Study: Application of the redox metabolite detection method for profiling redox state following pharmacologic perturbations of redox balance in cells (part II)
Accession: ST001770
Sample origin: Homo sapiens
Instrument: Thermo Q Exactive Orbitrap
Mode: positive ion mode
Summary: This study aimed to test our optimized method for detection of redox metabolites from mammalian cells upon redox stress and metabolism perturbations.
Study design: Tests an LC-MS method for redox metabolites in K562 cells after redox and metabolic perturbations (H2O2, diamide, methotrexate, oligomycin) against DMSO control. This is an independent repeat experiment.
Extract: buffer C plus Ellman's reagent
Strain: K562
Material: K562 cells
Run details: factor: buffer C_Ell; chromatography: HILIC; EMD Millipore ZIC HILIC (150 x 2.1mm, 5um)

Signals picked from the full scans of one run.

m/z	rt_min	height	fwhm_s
102.128	0.19	1.4e6	52
74.096	0.26	5.4e7	12
74.096	0.39	4.5e7	18
74.096	0.76	4.3e7	10
74.096	0.91	3.4e7	6
74.096	1.05	3.3e7	23
74.096	1.38	3.1e7	15
577.518	1.60	2.9e6	6
339.288	1.60	2.8e6	9
838.556	1.60	2.1e6	6
836.541	1.60	1.6e6	6
603.534	1.60	1.4e6	13
464.372	1.63	6.4e6	11
87.398	1.63	4.0e6	6
750.538	1.63	3.5e6	19
724.525	1.63	3.3e6	19
748.522	1.63	3.1e6	13
792.550	1.63	2.8e6	19
768.549	1.63	2.5e6	19
516.425	1.63	2.4e6	9
764.520	1.63	2.0e6	17
722.508	1.63	1.6e6	13
740.520	1.63	1.6e6	17
790.534	1.63	1.4e6	15
854.567	1.63	1.3e6	13
544.457	1.63	1.3e6	9
880.585	1.63	1.2e6	15
533.383	1.63	1.1e6	11
808.582	1.67	3.2e7	15
391.283	1.67	3.0e7	11
436.341	1.67	2.8e7	11
782.567	1.67	2.4e7	15
806.567	1.67	2.1e7	13
834.598	1.67	1.7e7	15
832.583	1.67	1.4e7	15
84.508	1.67	1.2e7	19
84.507	1.67	8.8e6	6
780.551	1.67	8.7e6	15
149.023	1.67	6.6e6	11
792.587	1.67	5.5e6	15
87.398	1.67	5.1e6	17
794.602	1.67	5.1e6	15
766.534	1.67	3.5e6	19
716.520	1.67	2.9e6	17
818.603	1.67	2.0e6	13
804.552	1.67	1.8e6	13
860.614	1.67	1.7e6	11
856.582	1.67	1.7e6	11
610.182	1.67	1.7e6	13
684.201	1.67	1.7e6	13
790.570	1.67	1.6e6	15
691.544	1.67	1.5e6	17
794.564	1.67	1.5e6	17
752.554	1.67	1.4e6	19
770.565	1.67	1.3e6	15
690.505	1.67	1.3e6	19
279.158	1.67	1.3e6	13
778.536	1.67	1.3e6	15
830.566	1.67	1.2e6	13
764.556	1.67	1.1e6	11
760.582	1.70	3.9e8	21
786.598	1.70	1.7e8	19
732.552	1.70	1.5e8	17
758.567	1.70	8.9e7	17
706.536	1.70	3.9e7	19
746.604	1.70	2.6e7	26
784.582	1.70	2.5e7	17
744.588	1.70	1.5e7	21
810.597	1.70	1.4e7	15
718.572	1.70	1.3e7	23
704.521	1.70	1.3e7	17
730.537	1.70	1.1e7	15
746.567	1.70	1.1e7	19
772.582	1.70	7.6e6	17
812.613	1.70	7.6e6	19
678.504	1.70	7.4e6	17
744.552	1.70	5.9e6	26
84.620	1.70	5.6e6	19
756.552	1.70	5.6e6	15
768.587	1.70	5.4e6	15
81.394	1.70	5.0e6	13
774.597	1.70	4.9e6	21
84.619	1.70	4.4e6	21
718.536	1.70	4.4e6	28
766.570	1.70	4.1e6	13
81.393	1.70	3.7e6	11
770.602	1.70	3.6e6	26
84.285	1.70	2.8e6	17
184.073	1.70	2.8e6	21
776.580	1.70	2.7e6	13
87.511	1.70	2.5e6	17
742.572	1.70	2.4e6	17
720.550	1.70	2.3e6	19
84.283	1.70	2.2e6	17
87.509	1.70	2.1e6	19
489.356	1.70	2.0e6	13
81.506	1.70	1.9e6	17
862.629	1.70	1.9e6	13
820.618	1.70	1.8e6	17
800.613	1.70	1.8e6	23
840.643	1.70	1.6e6	17
81.504	1.70	1.5e6	19
754.535	1.70	1.4e6	15
468.388	1.70	1.2e6	11
798.597	1.70	1.2e6	17
78.504	1.70	1.2e6	19
408.367	1.70	1.2e6	11
84.396	1.70	1.2e6	15
664.526	1.70	1.2e6	13
84.732	1.70	1.1e6	19
364.341	1.70	1.1e6	13
536.165	1.70	1.1e6	13
393.285	1.74	1.6e7	13
84.509	1.74	1.3e7	19
814.630	1.74	1.0e7	26
772.618	1.74	6.2e6	26
376.258	1.74	6.1e6	13
720.587	1.74	6.1e6	26
716.557	1.74	5.5e6	19
87.399	1.74	5.4e6	15
692.556	1.74	4.5e6	21
690.541	1.74	2.9e6	23
692.520	1.74	1.1e6	17
449.347	1.77	9.8e6	15
701.557	1.77	7.7e6	15
421.316	1.77	5.9e6	13
470.067	1.77	3.2e6	13
304.174	1.77	2.3e6	13
675.541	1.77	1.8e6	21
748.577	1.77	1.6e6	23
703.573	1.81	2.9e7	23
442.036	1.81	1.3e7	11
428.021	1.81	4.1e6	8
811.665	1.81	2.0e6	45
474.008	1.81	1.4e6	8
689.557	1.81	1.3e6	19
729.589	1.81	1.2e6	21
842.659	1.81	1.1e6	43
332.206	1.81	1.1e6	8
585.269	1.81	1.1e6	11
524.371	1.84	7.0e6	19
345.274	1.84	2.9e6	11
482.323	1.84	1.6e6	21
731.604	1.84	1.5e6	47
480.308	1.84	1.3e6	17
522.355	1.88	7.8e6	17
228.195	1.88	1.5e6	21
438.297	1.91	1.3e6	19
496.339	1.95	1.5e7	19
113.060	1.95	3.2e6	9
288.289	1.95	1.9e6	19
494.323	1.95	1.7e6	17
482.360	1.95	1.6e6	19
219.122	1.95	1.5e6	9
236.149	1.95	1.3e6	9
264.180	1.95	1.2e6	9
380.163	1.99	3.5e8	11
335.105	1.99	3.3e8	11
161.046	1.99	1.3e7	11
408.194	1.99	1.3e7	13
373.061	1.99	2.4e6	9
371.326	1.99	1.7e6	19
189.069	1.99	1.4e6	11
149.060	1.99	1.4e6	11
160.035	1.99	1.2e6	6
176.070	2.02	7.5e7	11
114.037	2.02	1.3e7	11
352.132	2.02	8.9e6	11
357.087	2.02	7.6e6	11
691.185	2.02	4.3e6	9
307.110	2.02	2.9e6	11
380.143	2.02	2.5e6	6
91.054	2.02	2.4e6	9
380.138	2.02	2.4e6	11
335.089	2.02	2.1e6	9
476.305	2.02	1.1e6	11
432.279	2.06	1.8e6	11
74.096	2.09	2.2e7	13
309.126	2.09	1.7e7	9
343.295	2.09	8.7e6	15
84.509	2.09	4.5e6	26
388.253	2.09	2.6e6	11
226.180	2.09	2.4e6	9
244.190	2.09	2.1e6	11
785.649	2.09	1.4e6	47
344.227	2.16	3.6e6	11
315.263	2.16	1.6e6	11
135.101	2.16	1.6e6	9
300.201	2.20	3.3e6	9
813.682	2.20	2.3e6	64
283.174	2.20	2.1e6	9
328.232	2.20	1.1e6	9
239.148	2.23	1.1e7	9
573.237	2.23	1.1e7	6
528.179	2.23	8.5e6	9
352.132	2.23	2.9e6	9
284.206	2.23	2.8e6	9
256.175	2.23	2.7e6	6
353.116	2.23	2.7e6	6
121.068	2.23	2.6e6	9
